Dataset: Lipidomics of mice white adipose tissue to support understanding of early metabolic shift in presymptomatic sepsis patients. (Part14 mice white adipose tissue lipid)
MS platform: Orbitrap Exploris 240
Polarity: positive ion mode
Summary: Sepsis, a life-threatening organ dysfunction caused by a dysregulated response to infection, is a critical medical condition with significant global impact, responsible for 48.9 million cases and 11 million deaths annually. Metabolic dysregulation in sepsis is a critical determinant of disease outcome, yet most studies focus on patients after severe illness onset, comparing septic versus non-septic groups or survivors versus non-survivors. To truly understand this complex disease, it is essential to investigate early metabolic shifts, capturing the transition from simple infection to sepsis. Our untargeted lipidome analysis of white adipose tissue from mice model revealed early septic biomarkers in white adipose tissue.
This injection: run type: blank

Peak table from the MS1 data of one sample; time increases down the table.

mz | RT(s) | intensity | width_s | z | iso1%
655.194 | 309 | 1.4e5 | 5 | - | -
535.170 | 310 | 1.1e6 | 6 | 1 | 55
552.197 | 310 | 6.6e5 | 7 | 1 | 46
517.160 | 310 | 2.2e5 | 6 | 1 | 52
854.209 | 310 | 1.4e5 | 7 | 1 | 80
577.217 | 310 | 1.3e5 | 5 | - | -
926.249 | 312 | 9.5e5 | 6 | 1 | 88
707.112 | 315 | 3.1e5 | 5 | 1 | 70
738.305 | 315 | 1.8e5 | 5 | - | -
728.229 | 315 | 1.6e5 | 5 | 1 | 64
669.155 | 316 | 1.9e6 | 5 | 1 | 62
714.214 | 316 | 4.9e5 | 5 | 1 | 68
645.476 | 316 | 3.1e5 | 6 | 2 | 81
739.306 | 316 | 1.9e5 | 4 | - | -
224.128 | 317 | 8.9e5 | 81 | - | -
746.154 | 317 | 6.1e5 | 6 | 1 | 74
554.175 | 317 | 4.6e5 | 71 | - | -
1008.302 | 317 | 2.4e5 | 7 | - | -
822.147 | 317 | 1.6e5 | 6 | - | -
818.241 | 318 | 1.6e6 | 5 | 1 | 80
788.196 | 318 | 6.8e5 | 4 | 1 | 77
690.268 | 318 | 2.1e5 | 4 | - | -
667.177 | 318 | 1.9e5 | 6 | - | -
834.219 | 318 | 1.8e5 | 7 | 1 | 69
614.484 | 318 | 1.7e5 | 10 | - | -
747.261 | 318 | 1.4e5 | 10 | - | -
823.147 | 318 | 1.3e5 | 6 | 1 | 78
745.154 | 318 | 7.3e5 | 6 | - | -
274.274 | 318 | 2.3e5 | 55 | - | -
764.088 | 318 | 1.7e5 | 5 | - | -
704.518 | 318 | 1.5e5 | 9 | - | -
675.758 | 318 | 1.5e5 | 7 | - | -
668.176 | 318 | 1.5e5 | 7 | - | -
829.105 | 318 | 1.3e5 | 5 | 1 | 76
446.120 | 319 | 4.9e5 | 12 | - | -
1028.225 | 319 | 4.2e5 | 7 | 1 | 66
1036.255 | 319 | 4.0e5 | 7 | 1 | 76
673.168 | 319 | 3.9e5 | 5 | - | -
674.166 | 319 | 3.5e5 | 5 | 1 | 42
1018.196 | 319 | 2.1e5 | 7 | 1 | 67
1017.198 | 319 | 1.5e5 | 6 | - | -
565.355 | 319 | 1.3e5 | 5 | - | -
462.147 | 320 | 1.5e6 | 7 | 1 | 35
612.200 | 320 | 1.1e6 | 7 | 1 | 53
1026.226 | 320 | 3.5e5 | 7 | 1 | 93
1007.301 | 320 | 2.9e5 | 7 | - | -
1009.300 | 320 | 2.3e5 | 7 | - | -
934.030 | 320 | 1.3e5 | 8 | - | -
882.241 | 322 | 1.6e5 | 3 | - | -
426.431 | 322 | 3.1e5 | 5 | - | -
447.118 | 323 | 2.9e5 | 12 | - | -
555.176 | 323 | 2.5e5 | 51 | - | -
854.209 | 323 | 2.0e5 | 3 | - | -
496.421 | 323 | 1.6e5 | 32 | - | -
354.285 | 323 | 1.6e5 | 73 | - | -
453.343 | 323 | 1.4e5 | 5 | - | -
445.120 | 324 | 1.3e6 | 13 | - | -
926.250 | 324 | 6.0e5 | 7 | - | -
927.251 | 324 | 5.8e5 | 7 | 1 | 92
520.333 | 324 | 1.9e5 | 24 | - | -
677.197 | 324 | 1.9e5 | 5 | - | -
705.028 | 324 | 1.8e5 | 7 | - | -
499.313 | 324 | 1.7e5 | 14 | - | -
373.082 | 324 | 1.4e5 | 4 | - | -
224.063 | 324 | 1.4e5 | 6 | - | -
691.172 | 325 | 1.1e6 | 5 | - | -
692.171 | 325 | 9.3e5 | 5 | 1 | 57
726.305 | 325 | 8.3e5 | 7 | - | -
727.305 | 325 | 6.4e5 | 6 | 1 | 64
697.254 | 325 | 5.5e5 | 6 | - | -
222.113 | 325 | 3.0e5 | 75 | - | -
597.224 | 325 | 2.8e5 | 15 | - | -
268.978 | 325 | 2.2e5 | 6 | - | -
676.198 | 325 | 2.2e5 | 5 | - | -
731.533 | 325 | 2.1e5 | 6 | - | -
556.174 | 325 | 2.0e5 | 51 | - | -
760.464 | 325 | 2.0e5 | 14 | - | -
225.132 | 325 | 2.0e5 | 11 | - | -
655.220 | 325 | 1.8e5 | 5 | - | -
914.346 | 325 | 1.7e5 | 13 | - | -
359.029 | 325 | 1.7e5 | 5 | - | -
940.229 | 325 | 1.6e6 | 5 | 1 | 75
684.454 | 325 | 1.5e6 | 5 | 1 | 66
712.293 | 325 | 1.4e6 | 5 | 1 | 66
671.182 | 325 | 8.7e5 | 5 | - | -
203.086 | 325 | 7.1e5 | 5 | - | -
968.261 | 325 | 6.9e5 | 5 | 1 | 93
684.257 | 325 | 6.3e5 | 5 | 1 | 58
672.179 | 325 | 6.2e5 | 5 | - | -
577.126 | 325 | 5.9e5 | 5 | - | -
299.062 | 325 | 5.6e5 | 6 | - | -
711.268 | 325 | 4.0e5 | 5 | - | -
730.246 | 325 | 3.5e5 | 15 | - | -
933.126 | 325 | 3.4e5 | 5 | 1 | 66
389.397 | 325 | 3.1e5 | 74 | - | -
429.089 | 325 | 2.9e5 | 5 | - | -
610.184 | 325 | 2.8e5 | 7 | - | -
675.199 | 325 | 2.8e5 | 5 | - | -
1000.268 | 325 | 2.7e5 | 7 | - | -
732.244 | 325 | 2.3e5 | 10 | - | -
611.184 | 325 | 2.2e5 | 3 | - | -
255.944 | 325 | 1.8e5 | 7 | - | -
933.359 | 325 | 1.7e5 | 7 | - | -
470.369 | 325 | 1.5e5 | 74 | - | -
611.365 | 326 | 5.1e5 | 5 | 1 | 46
954.243 | 326 | 4.5e5 | 6 | 1 | 79
578.127 | 326 | 4.0e5 | 5 | - | -
295.957 | 326 | 1.4e5 | 9 | - | -
804.266 | 327 | 1.1e6 | 6 | 1 | 74
744.260 | 327 | 4.8e5 | 51 | 1 | 67
656.424 | 327 | 3.9e5 | 5 | - | -
731.246 | 327 | 2.7e5 | 10 | - | -
225.043 | 327 | 1.9e5 | 7 | - | -
285.010 | 327 | 1.9e5 | 5 | - | -
600.469 | 327 | 1.8e5 | 4 | - | -
716.230 | 327 | 1.9e6 | 5 | 1 | 69
1001.269 | 327 | 2.8e5 | 8 | 1 | 91
304.300 | 327 | 2.8e5 | 75 | - | -
628.499 | 327 | 1.6e5 | 4 | - | -
837.621 | 330 | 4.0e5 | 6 | 1 | 55
419.314 | 330 | 2.5e5 | 11 | 2 | 50
972.164 | 331 | 3.9e5 | 7 | 1 | 80
1029.227 | 331 | 2.6e5 | 5 | 1 | 65
741.195 | 332 | 6.8e5 | 6 | 1 | 71
832.295 | 332 | 6.1e5 | 7 | 1 | 77
797.162 | 332 | 2.0e5 | 19 | 1 | 81
781.187 | 332 | 1.8e5 | 6 | - | -
1007.301 | 332 | 1.4e5 | 5 | - | -
804.227 | 333 | 1.4e6 | 6 | 1 | 73
818.242 | 333 | 1.2e6 | 5 | 1 | 75
783.110 | 333 | 1.1e6 | 6 | 1 | 73
745.154 | 333 | 6.9e5 | 6 | - | -
1000.195 | 333 | 1.4e5 | 6 | 1 | 92
517.903 | 333 | 1.3e6 | 5 | 2 | 66
767.136 | 333 | 1.0e6 | 6 | 1 | 77
746.154 | 333 | 6.2e5 | 6 | 1 | 67
727.142 | 333 | 1.9e5 | 5 | - | -
728.143 | 333 | 1.4e5 | 5 | - | -
345.604 | 333 | 1.3e5 | 6 | 3 | 93
834.221 | 333 | 1.3e5 | 7 | - | -
1028.226 | 334 | 3.3e5 | 7 | - | -
1026.227 | 334 | 2.4e5 | 5 | 1 | 75
1034.798 | 334 | 2.3e5 | 7 | 1 | 66
1036.256 | 334 | 1.7e5 | 3 | 1 | 94
1016.200 | 334 | 1.5e5 | 5 | 1 | 63
749.151 | 334 | 1.4e5 | 6 | 1 | 49
788.197 | 335 | 2.0e5 | 6 | 1 | 68
788.269 | 337 | 6.8e5 | 5 | 1 | 72
926.251 | 337 | 5.1e5 | 7 | 1 | 86
945.226 | 339 | 1.9e5 | 5 | - | -
939.211 | 339 | 1.7e5 | 5 | - | -
940.229 | 339 | 1.9e6 | 7 | 1 | 84
936.126 | 339 | 1.9e5 | 6 | 1 | 74
640.232 | 339 | 1.4e5 | 5 | - | -
968.260 | 340 | 1.5e6 | 7 | 1 | 82
612.200 | 340 | 1.3e6 | 7 | 1 | 55
954.244 | 340 | 6.8e5 | 7 | 1 | 83
1000.270 | 340 | 1.6e5 | 10 | - | -
958.243 | 340 | 1.6e5 | 6 | 1 | 48
920.150 | 340 | 1.6e5 | 5 | 1 | 65
933.126 | 341 | 4.7e5 | 6 | - | -
934.127 | 341 | 4.7e5 | 7 | - | -
877.160 | 341 | 3.6e5 | 6 | - | -
878.161 | 341 | 3.5e5 | 6 | - | -
918.148 | 341 | 3.3e5 | 6 | - | -
880.158 | 341 | 1.9e5 | 5 | - | -
673.166 | 341 | 1.6e5 | 10 | - | -
917.149 | 341 | 3.1e5 | 6 | - | -
754.562 | 342 | 7.0e5 | 5 | 1 | 48
698.499 | 342 | 4.6e5 | 6 | 1 | 48
1001.269 | 342 | 1.7e5 | 6 | 1 | 81
719.289 | 343 | 1.6e5 | 16 | 2 | 75
724.035 | 343 | 1.4e5 | 9 | - | -
521.328 | 343 | 2.1e5 | 7 | - | -
804.490 | 343 | 2.0e5 | 33 | - | -
612.164 | 343 | 1.5e5 | 28 | - | -
740.547 | 343 | 1.5e5 | 5 | 1 | 63
953.041 | 344 | 1.9e5 | 10 | - | -
258.098 | 344 | 1.8e5 | 72 | - | -
726.530 | 344 | 1.8e5 | 6 | - | -
953.377 | 344 | 1.5e5 | 9 | - | -
744.453 | 344 | 1.4e5 | 30 | - | -
733.800 | 344 | 1.4e5 | 25 | 2 | 121
710.108 | 344 | 1.4e5 | 6 | - | -
669.156 | 344 | 5.8e5 | 7 | 1 | 69
687.121 | 344 | 5.5e5 | 5 | - | -
728.231 | 344 | 5.4e5 | 6 | 1 | 68
672.164 | 344 | 3.3e5 | 9 | - | -
823.147 | 344 | 2.8e5 | 5 | - | -
240.096 | 344 | 2.1e5 | 29 | - | -
429.089 | 344 | 1.8e5 | 4 | - | -
614.484 | 344 | 1.6e5 | 37 | - | -
558.422 | 344 | 1.5e5 | 11 | - | -
744.197 | 344 | 1.4e5 | 5 | - | -
748.544 | 344 | 1.3e5 | 9 | - | -
307.950 | 344 | 1.3e5 | 18 | - | -
464.131 | 344 | 1.3e5 | 20 | - | -
609.382 | 344 | 1.3e5 | 20 | - | -
864.231 | 345 | 1.4e6 | 4 | 1 | 80
203.086 | 345 | 5.0e5 | 12 | - | -
707.112 | 345 | 3.7e5 | 7 | 1 | 62
822.147 | 345 | 3.3e5 | 6 | - | -
570.458 | 345 | 2.2e5 | 30 | - | -
782.234 | 345 | 1.9e5 | 7 | - | -
361.366 | 345 | 1.8e5 | 26 | - | -
704.518 | 345 | 1.8e5 | 6 | - | -
382.317 | 345 | 1.7e5 | 5 | - | -
350.254 | 345 | 1.7e5 | 12 | - | -
765.393 | 345 | 1.6e5 | 6 | - | -
841.153 | 345 | 1.4e5 | 5 | 1 | 83
602.449 | 345 | 1.3e5 | 9 | - | -
628.499 | 345 | 1.3e5 | 9 | - | -
801.162 | 346 | 6.3e5 | 6 | 1 | 64
857.128 | 346 | 3.4e5 | 6 | 1 | 87
878.248 | 346 | 2.8e5 | 6 | 1 | 83
824.145 | 346 | 2.6e5 | 5 | 1 | 49
701.195 | 346 | 1.8e5 | 10 | - | -
496.421 | 346 | 1.8e5 | 22 | - | -
522.204 | 346 | 1.5e5 | 37 | - | -
227.450 | 346 | 1.5e5 | 6 | - | -
936.568 | 346 | 1.3e5 | 29 | - | -
712.198 | 346 | 1.7e5 | 5 | - | -
986.219 | 346 | 1.4e5 | 9 | 1 | 89
924.270 | 346 | 1.3e5 | 16 | - | -
469.296 | 346 | 1.3e5 | 5 | - | -
734.050 | 348 | 1.9e5 | 8 | - | -
700.197 | 348 | 1.8e5 | 9 | - | -
910.218 | 348 | 3.3e5 | 10 | 1 | 70
954.244 | 350 | 1.2e6 | 6 | 1 | 89
933.127 | 350 | 9.0e5 | 6 | 1 | 73
917.149 | 350 | 6.0e5 | 7 | 1 | 68
788.270 | 350 | 5.1e5 | 6 | 1 | 64
877.160 | 350 | 4.1e5 | 7 | 1 | 77
939.212 | 350 | 1.6e5 | 8 | - | -
938.213 | 350 | 1.5e5 | 6 | - | -
746.260 | 351 | 2.2e5 | 15 | - | -
225.043 | 351 | 2.1e5 | 7 | - | -
880.160 | 351 | 2.0e5 | 5 | - | -
701.526 | 351 | 1.5e5 | 7 | - | -
519.139 | 352 | 3.3e5 | 7 | 1 | 45
445.120 | 352 | 1.4e6 | 7 | 1 | 39
647.145 | 352 | 7.8e5 | 5 | 1 | 67
669.263 | 352 | 4.0e5 | 4 | - | -
631.172 | 352 | 2.2e5 | 4 | 1 | 47
653.228 | 352 | 1.7e5 | 5 | - | -
760.219 | 352 | 1.4e5 | 6 | - | -
355.070 | 353 | 6.5e5 | 7 | 1 | 34
668.263 | 353 | 5.2e5 | 5 | - | -
804.266 | 353 | 4.2e5 | 5 | 1 | 73
832.294 | 353 | 3.9e5 | 7 | 1 | 83
640.231 | 353 | 2.3e5 | 6 | 1 | 53
758.053 | 353 | 1.6e5 | 5 | - | -
787.065 | 353 | 1.6e5 | 8 | 2 | 103
741.195 | 354 | 3.8e5 | 7 | - | -
742.196 | 354 | 2.9e5 | 6 | 1 | 66
525.380 | 354 | 1.8e5 | 8 | 3 | 57
543.340 | 354 | 1.5e5 | 19 | - | -
733.546 | 355 | 1.3e5 | 16 | - | -
525.046 | 356 | 1.5e5 | 9 | - | -
517.902 | 356 | 4.1e5 | 7 | 2 | 63
790.212 | 358 | 1.5e6 | 6 | 1 | 68
783.110 | 358 | 5.5e5 | 6 | 1 | 70
818.239 | 358 | 4.0e5 | 5 | 1 | 58
745.154 | 358 | 3.8e5 | 6 | - | -
1007.301 | 358 | 2.2e5 | 7 | 1 | 76
767.135 | 358 | 2.2e5 | 6 | 1 | 64
804.226 | 358 | 6.0e5 | 6 | 1 | 70
746.153 | 358 | 3.4e5 | 7 | - | -
577.127 | 358 | 2.8e5 | 6 | - | -
671.243 | 359 | 8.4e5 | 8 | - | -
698.274 | 359 | 2.7e5 | 6 | 1 | 61
747.152 | 359 | 2.6e5 | 7 | 1 | 51
673.241 | 359 | 2.5e5 | 7 | - | -
578.127 | 360 | 1.9e5 | 6 | 1 | 57
1030.226 | 362 | 1.9e5 | 7 | 1 | 61
1000.270 | 362 | 1.3e5 | 7 | - | -
972.164 | 362 | 4.4e5 | 6 | 1 | 91
725.142 | 364 | 5.9e5 | 3 | - | -
730.245 | 364 | 4.4e5 | 4 | 1 | 68
599.134 | 364 | 2.0e5 | 3 | - | -
684.204 | 364 | 2.0e5 | 3 | - | -
723.142 | 365 | 1.1e6 | 5 | - | -
744.260 | 365 | 6.6e5 | 8 | - | -
912.309 | 368 | 1.3e6 | 7 | - | -
227.022 | 368 | 1.2e6 | 7 | - | -
212.816 | 369 | 1.4e6 | 7 | - | -
858.201 | 369 | 1.2e6 | 8 | - | -
213.315 | 369 | 9.5e5 | 6 | - | -
819.211 | 369 | 2.0e6 | 5 | - | -
308.026 | 369 | 1.8e6 | 6 | - | -
859.200 | 369 | 1.3e6 | 5 | - | -
835.229 | 369 | 1.3e6 | 6 | - | -
415.037 | 369 | 1.2e6 | 7 | - | -
213.059 | 369 | 1.2e6 | 7 | - | -
213.065 | 369 | 1.2e6 | 7 | - | -
902.263 | 369 | 1.1e6 | 7 | - | -
223.064 | 369 | 1.1e6 | 8 | - | -
281.051 | 369 | 8.4e5 | 7 | - | -
212.810 | 370 | 1.3e6 | 7 | - | -
463.130 | 370 | 1.2e6 | 5 | - | -
593.157 | 370 | 8.1e5 | 5 | - | -
429.089 | 371 | 1.5e6 | 7 | - | -
227.449 | 371 | 1.4e6 | 5 | - | -
564.251 | 375 | 1.8e6 | 6 | - | -
565.252 | 375 | 1.1e6 | 5 | - | -
239.095 | 375 | 1.9e5 | 3 | - | -
566.250 | 375 | 6.6e5 | 5 | 1 | 28
300.145 | 375 | 4.4e5 | 106 | - | -
801.584 | 375 | 2.1e5 | 6 | - | -
307.950 | 375 | 1.5e5 | 7 | - | -
519.139 | 376 | 1.5e6 | 7 | 1 | 51
654.248 | 376 | 8.7e5 | 5 | 1 | 62
609.189 | 376 | 8.3e5 | 5 | - | -
610.189 | 376 | 5.6e5 | 6 | - | -
727.141 | 376 | 5.4e5 | 7 | - | -
611.187 | 376 | 5.0e5 | 6 | - | -
503.108 | 376 | 3.2e5 | 5 | - | -
214.918 | 376 | 2.9e5 | 18 | - | -
536.166 | 376 | 1.6e5 | 14 | - | -
733.243 | 377 | 1.8e6 | 7 | - | -
582.473 | 377 | 1.3e6 | 6 | 1 | 46
759.277 | 377 | 5.7e5 | 6 | - | -
763.182 | 377 | 1.3e5 | 9 | - | -
729.230 | 377 | 4.2e5 | 7 | - | -
716.230 | 377 | 4.0e5 | 7 | 1 | 65
656.195 | 377 | 1.9e5 | 5 | - | -
1043.277 | 377 | 1.6e5 | 12 | - | -
966.262 | 377 | 1.3e5 | 5 | - | -
707.169 | 378 | 1.6e6 | 7 | - | -
709.168 | 378 | 9.8e5 | 6 | 1 | 43
563.074 | 378 | 9.4e5 | 5 | 1 | 49
728.232 | 378 | 5.2e5 | 6 | - | -
728.140 | 378 | 2.7e5 | 5 | - | -
438.379 | 378 | 2.4e5 | 53 | - | -
657.194 | 378 | 1.7e5 | 5 | - | -
753.057 | 378 | 1.7e5 | 9 | - | -
947.334 | 378 | 1.3e5 | 6 | - | -
708.170 | 379 | 1.1e6 | 7 | - | -
758.276 | 379 | 9.6e5 | 7 | - | -
579.106 | 379 | 8.4e5 | 6 | 1 | 60
734.242 | 379 | 7.5e5 | 6 | 1 | 40
760.276 | 379 | 4.3e5 | 5 | 1 | 50
475.003 | 379 | 3.9e5 | 5 | - | -
769.140 | 379 | 2.4e5 | 6 | 1 | 63
727.234 | 379 | 2.3e5 | 5 | - | -
762.821 | 379 | 1.8e5 | 6 | - | -
718.228 | 379 | 2.1e5 | 5 | - | -
726.531 | 380 | 8.2e5 | 5 | 1 | 61
940.229 | 380 | 7.0e5 | 6 | - | -
941.230 | 380 | 6.7e5 | 6 | 1 | 86
969.261 | 380 | 6.6e5 | 7 | 1 | 77
968.260 | 380 | 6.1e5 | 7 | - | -
681.472 | 380 | 3.7e5 | 5 | 1 | 39
955.244 | 380 | 2.5e5 | 5 | - | -
777.071 | 380 | 2.0e5 | 3 | - | -
933.127 | 380 | 1.8e5 | 7 | - | -
898.169 | 380 | 1.8e5 | 3 | - | -
543.340 | 380 | 1.4e5 | 8 | - | -
819.173 | 381 | 1.4e6 | 6 | 1 | 78
986.216 | 381 | 5.5e5 | 12 | 1 | 89
740.546 | 381 | 4.7e5 | 6 | 1 | 55
956.243 | 381 | 2.6e5 | 7 | 1 | 45
926.259 | 381 | 1.7e5 | 6 | 1 | 61
701.509 | 381 | 1.4e5 | 4 | - | -
609.381 | 381 | 1.3e5 | 8 | - | -
842.154 | 381 | 4.9e5 | 6 | 1 | 69
841.153 | 381 | 4.8e5 | 7 | - | -
801.161 | 381 | 4.6e5 | 6 | - | -
857.130 | 381 | 4.4e5 | 7 | 1 | 72
628.192 | 381 | 4.4e5 | 3 | 1 | 58
879.242 | 381 | 3.8e5 | 4 | - | -
729.122 | 381 | 3.8e5 | 6 | 1 | 62
989.215 | 381 | 2.8e5 | 11 | - | -
803.161 | 381 | 2.8e5 | 8 | - | -
917.197 | 381 | 1.9e5 | 8 | - | -
934.127 | 381 | 1.7e5 | 4 | 1 | 70
1016.247 | 381 | 1.4e5 | 7 | - | -
954.243 | 382 | 2.1e5 | 9 | - | -
731.209 | 383 | 2.6e5 | 5 | - | -
732.207 | 383 | 2.0e5 | 5 | 1 | 41
990.215 | 383 | 1.9e5 | 6 | - | -
910.220 | 383 | 1.6e5 | 14 | 1 | 88
648.254 | 384 | 1.9e5 | 6 | 1 | 66
988.215 | 384 | 4.4e5 | 12 | - | -
654.247 | 386 | 8.9e5 | 7 | 1 | 59
450.431 | 386 | 6.2e5 | 6 | 1 | 30
631.214 | 387 | 2.0e5 | 8 | - | -
668.262 | 387 | 1.6e5 | 5 | - | -
220.935 | 387 | 1.3e5 | 16 | - | -
760.201 | 388 | 1.8e6 | 7 | 1 | 70
522.151 | 388 | 5.3e5 | 6 | 1 | 49
647.145 | 388 | 3.2e5 | 7 | - | -
788.232 | 388 | 2.5e5 | 5 | 1 | 78
802.248 | 388 | 1.3e5 | 4 | - | -
560.903 | 388 | 2.5e5 | 7 | 2 | 81
521.137 | 388 | 2.5e5 | 8 | - | -
648.146 | 388 | 2.3e5 | 7 | - | -
878.241 | 388 | 2.1e5 | 3 | - | -
744.175 | 388 | 1.5e5 | 5 | 1 | 67
630.216 | 389 | 6.9e5 | 9 | - | -
